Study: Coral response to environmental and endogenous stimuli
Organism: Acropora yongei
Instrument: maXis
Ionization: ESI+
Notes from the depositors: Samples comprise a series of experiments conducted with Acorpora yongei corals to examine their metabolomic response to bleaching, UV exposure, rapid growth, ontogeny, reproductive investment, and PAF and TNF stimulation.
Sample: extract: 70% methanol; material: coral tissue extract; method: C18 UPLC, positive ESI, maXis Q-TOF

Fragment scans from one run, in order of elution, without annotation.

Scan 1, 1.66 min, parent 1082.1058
50.970;47 128.048;81 129.051;64 143.079;87 144.080;910 145.085;112 145.107;98 146.087;49
147.070;84 158.091;73 161.107;999 161.151;35 161.194;37 162.110;145 162.148;43 162.204;31
842.840;44 853.656;67 922.006;70 922.041;79 922.643;55 923.011;69

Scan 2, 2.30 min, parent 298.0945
96.863;166 97.990;163 118.917;171 136.061;999 136.154;65 137.070;136 140.919;114 149.095;111
152.054;166 158.924;255 177.922;92 183.101;92 188.923;122 190.930;138 195.904;174 199.073;198
201.953;217 213.043;179 218.892;128 231.909;163 236.884;136 237.019;73

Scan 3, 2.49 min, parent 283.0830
110.102;109 121.099;165 128.983;117 136.064;999 137.062;151 139.113;170 157.002;128 163.988;135
168.135;175 194.914;138 200.992;178 205.030;117 234.904;133 234.931;181 236.931;114 237.952;167
242.923;114 260.906;133 261.047;135 262.931;202 265.163;117 281.140;114

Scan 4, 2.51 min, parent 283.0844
111.094;119 112.053;130 119.034;117 121.984;127 131.952;151 136.062;999 136.092;117 137.061;132
146.995;125 169.985;119 192.946;140 194.933;134 198.125;123 213.919;106 221.109;123 224.946;101
244.925;110 248.928;106 251.916;125 260.051;104 266.107;125 268.136;104

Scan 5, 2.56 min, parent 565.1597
108.123;73 136.060;999 137.864;96 161.060;124 161.875;101 216.088;281 220.086;132 249.100;138
323.144;113 325.079;104 332.079;265 368.878;129 376.872;163 430.106;107 453.034;62 463.479;160
471.854;155 477.778;96 486.821;129 488.275;175 502.159;158 532.786;127

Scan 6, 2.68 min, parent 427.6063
112.050;347 136.061;999 137.064;99 141.963;122 152.055;97 185.034;105 192.073;99 216.090;256
227.112;122 252.141;99 281.113;107 290.050;109 297.230;99 302.669;126 327.927;112 332.068;202
348.003;122 397.749;128 402.922;112 412.105;101 413.112;101 415.725;132

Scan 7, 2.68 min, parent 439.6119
110.067;79 112.049;95 116.068;85 136.062;999 137.064;127 159.114;81 178.076;95 216.090;220
226.154;87 257.133;87 291.817;111 306.187;80 307.868;93 315.032;75 320.203;75 330.411;80
344.039;75 349.185;119 374.226;81 387.775;80 410.088;111 414.221;119

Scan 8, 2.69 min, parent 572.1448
110.035;138 116.068;138 127.053;340 134.998;149 136.064;160 144.069;177 152.056;999 153.043;183
159.084;199 179.009;180 216.087;210 300.171;194 323.074;202 362.008;141 367.069;141 373.707;191
382.168;160 390.920;216 422.730;144 428.832;155 448.049;166 511.681;208

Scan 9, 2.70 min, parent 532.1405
95.011;191 106.986;188 112.050;999 113.055;169 134.991;221 138.051;166 147.116;215 155.078;172
156.113;181 196.054;166 215.108;184 265.166;215 276.150;172 286.110;181 287.924;184 305.101;163
314.863;172 354.122;175 395.480;209 416.850;175 443.356;169 458.203;209

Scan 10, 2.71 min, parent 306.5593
110.071;402 137.073;359 146.061;384 159.003;341 166.947;365 173.132;347 175.032;347 188.069;365
188.924;390 202.094;378 222.948;390 225.926;384 235.139;359 238.892;335 243.087;414 247.975;999
253.064;335 255.909;341 274.921;359 276.944;353 279.956;390 283.142;341

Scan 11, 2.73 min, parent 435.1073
98.059;77 112.053;89 116.072;73 127.049;129 129.097;77 130.107;74 136.062;999 137.064;82
216.086;121 219.137;89 223.108;76 235.111;74 266.097;84 291.124;85 314.930;77 331.715;76
352.966;93 360.831;78 369.907;73 394.857;88 402.203;76 402.798;96

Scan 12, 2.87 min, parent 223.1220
97.968;124 101.950;448 104.056;109 107.048;95 115.051;109 117.070;372 128.060;164 129.054;122
134.942;230 143.073;412 144.002;131 144.057;117 144.080;999 145.063;162 145.084;339 145.921;142
146.096;117 150.957;117 155.064;175 172.909;100 191.029;106 194.994;144

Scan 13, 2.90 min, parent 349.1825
101.061;81 101.950;87 129.112;75 131.046;102 139.005;72 181.127;83 184.047;81 186.083;74
203.020;85 230.148;71 238.127;96 243.056;85 250.935;75 256.951;98 291.950;87 294.161;76
295.083;74 297.704;81 307.082;83 327.081;76 343.094;72 349.183;999

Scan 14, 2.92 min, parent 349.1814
101.952;112 109.100;116 125.071;122 127.085;118 129.101;114 130.086;114 132.100;112 153.913;110
167.086;114 169.132;112 191.131;124 216.139;114 223.147;114 231.064;110 235.102;114 247.188;126
254.075;136 265.944;114 284.970;128 288.073;116 298.945;116 349.181;999

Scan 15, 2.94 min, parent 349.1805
110.071;108 113.062;75 129.100;90 140.039;78 163.024;98 187.024;96 195.935;100 197.132;120
207.058;78 208.918;81 226.118;78 227.112;90 239.052;108 242.089;116 243.094;80 258.068;83
276.881;76 277.011;78 294.144;86 316.896;83 335.174;95 349.184;999

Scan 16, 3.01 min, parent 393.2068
126.057;116 129.106;130 132.096;132 136.080;149 149.026;213 156.103;126 184.966;105 195.929;97
212.106;99 230.088;116 236.927;101 237.114;112 242.929;132 247.178;105 255.104;116 280.139;101
323.116;112 327.912;107 332.164;105 379.139;126 391.215;120 393.206;999

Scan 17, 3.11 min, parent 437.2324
120.077;101 122.032;100 171.089;127 185.926;120 202.040;100 204.051;118 210.128;103 217.085;118
226.153;114 240.908;101 241.118;103 267.114;112 285.168;109 285.198;118 341.268;120 350.212;103
360.903;100 361.137;112 376.180;103 379.170;100 383.324;118 437.238;999

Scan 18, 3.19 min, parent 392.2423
169.088;150 172.095;270 227.100;114 288.211;116 296.184;170 298.181;214 298.680;120 299.830;114
305.696;145 313.740;141 320.714;120 328.053;116 334.712;125 334.915;120 335.216;167 340.206;114
343.716;411 353.751;116 362.717;315 365.846;127 390.255;134 392.245;999

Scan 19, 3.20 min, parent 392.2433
102.070;206 120.079;213 149.021;412 157.129;206 197.126;220 204.136;230 217.129;220 219.063;220
254.141;206 291.695;213 296.182;209 312.086;233 312.191;251 314.012;209 318.176;261 320.713;223
326.703;209 335.222;244 358.875;209 371.227;220 390.106;223 392.246;999

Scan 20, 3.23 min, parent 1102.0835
155.043;83 181.039;58 181.083;999 182.086;129 183.098;53 197.076;71 707.776;36 781.914;50
811.918;35 855.424;74 866.836;36 933.130;50 939.567;26 943.994;388 944.982;92 945.102;22
945.965;36 946.006;53 964.269;54 977.869;47 1013.701;38

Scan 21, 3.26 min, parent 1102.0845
181.083;999 182.087;157 185.034;123 199.089;68 226.129;166 239.067;140 284.047;111 414.261;104
474.213;80 766.492;106 803.045;130 804.760;111 835.116;106 857.352;133 862.411;77 869.938;70
890.574;94 916.776;97 943.990;432 944.980;212 946.040;84 946.969;111

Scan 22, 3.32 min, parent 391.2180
115.051;144 119.974;134 120.080;999 129.100;225 144.892;152 148.068;140 177.107;165 188.108;136
192.145;126 210.154;122 213.063;138 234.130;194 263.115;138 279.028;142 294.174;146 300.098;122
329.663;122 333.153;124 348.181;122 363.421;126 389.294;124 389.693;122

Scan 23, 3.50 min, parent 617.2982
116.072;496 144.062;582 187.097;362 220.072;368 235.099;374 312.121;380 358.114;374 428.963;392
438.167;380 461.066;362 473.230;447 486.224;435 488.249;380 495.594;392 508.036;368 508.268;380
529.269;429 534.766;386 538.299;374 582.227;435 614.330;386 617.300;999

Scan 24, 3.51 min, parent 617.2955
144.059;128 229.120;155 307.124;140 312.118;138 314.679;179 332.154;133 413.193;133 438.375;135
440.098;155 456.327;160 472.739;256 473.248;162 504.829;140 543.274;140 547.457;131 559.918;135
584.769;148 594.783;152 608.701;133 608.790;280 614.315;213 617.301;999

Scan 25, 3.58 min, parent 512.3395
116.071;336 129.101;184 143.117;564 144.062;122 170.128;120 171.113;999 172.114;294 199.178;285
211.180;154 227.172;213 229.158;123 239.179;281 240.133;127 253.143;118 257.200;118 284.195;864
285.204;190 313.107;118 359.094;122 418.184;125 443.243;142 510.289;150

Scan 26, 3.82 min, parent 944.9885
183.042;833 204.091;863 357.174;954 366.132;424 409.222;545 410.233;439 434.152;606 443.172;530
596.265;666 597.145;878 597.378;681 659.844;666 667.818;545 705.735;651 737.921;454 770.001;363
809.721;545 818.442;485 862.705;621 922.928;999 942.994;742 944.990;893

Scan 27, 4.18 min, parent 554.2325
111.048;151 134.110;109 137.063;153 147.121;125 161.136;117 231.189;115 249.183;109 267.124;105
277.180;999 278.186;205 279.196;119 292.086;141 296.199;125 327.125;129 351.215;467 360.333;109
368.142;113 378.160;111 412.830;123 451.481;107 455.321;105 491.845;117

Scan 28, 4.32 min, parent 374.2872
97.100;191 111.078;230 111.115;205 121.102;320 122.102;202 125.060;727 139.110;233 144.099;351
145.103;282 163.110;999 171.064;209 177.163;331 178.169;212 181.122;372 195.173;484 201.083;219
223.888;275 238.972;198 287.863;205 294.062;240 297.205;383 319.143;226

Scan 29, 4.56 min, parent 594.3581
104.108;435 132.103;111 141.058;100 169.130;138 183.117;113 235.084;107 236.019;107 264.156;160
281.023;117 285.007;111 381.114;104 458.929;100 465.878;111 466.304;117 482.432;115 498.327;130
538.512;158 558.343;311 559.352;153 576.352;999 577.353;383 594.362;239

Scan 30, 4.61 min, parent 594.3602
104.108;567 105.108;65 119.087;52 132.102;154 133.104;96 213.122;77 225.075;58 269.974;58
289.205;63 355.161;66 386.236;53 395.451;56 456.901;64 481.300;56 513.005;69 558.340;398
559.347;220 576.352;999 577.353;415 578.356;114 580.648;61 594.363;322
